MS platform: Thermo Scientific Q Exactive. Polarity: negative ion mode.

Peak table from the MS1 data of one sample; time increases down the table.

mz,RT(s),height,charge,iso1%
182.989,482,3.6e4,-,-
145.971,484,4.5e4,-,-
144.975,484,3.8e4,-,-
246.898,487,9.7e4,-,-
286.974,487,5.8e4,-,-
100.986,487,5.2e4,-,-
244.906,487,3.3e4,-,-
334.896,488,5.0e4,-,-
95.010,488,3.9e4,-,-
101.981,490,6.5e4,-,-
206.950,490,3.8e4,-,-
218.006,491,1.1e5,-,-
259.113,494,8.9e4,-,-
88.040,495,3.2e5,-,-
218.205,495,2.5e5,-,-
218.000,495,2.5e5,1,15
194.046,497,1.0e5,-,-
320.026,497,4.6e4,-,-
322.077,498,2.6e5,-,-
240.085,498,2.4e5,-,-
303.081,498,2.4e5,-,-
322.088,498,1.8e5,-,-
276.062,498,1.7e5,-,-
219.101,498,1.4e5,-,-
244.100,498,1.0e5,-,-
459.196,498,8.5e4,-,-
382.110,498,7.7e4,-,-
364.124,498,7.3e4,-,-
278.059,498,7.0e4,-,-
321.081,498,6.8e4,-,-
318.029,498,6.3e4,-,-
445.200,498,6.1e4,-,-
153.103,498,5.8e4,-,-
346.050,498,5.6e4,-,-
262.067,498,5.2e4,-,-
392.069,498,4.5e4,-,-
368.032,498,4.2e4,-,-
132.045,498,4.1e4,-,-
481.178,498,3.8e4,-,-
302.060,498,3.5e4,-,-
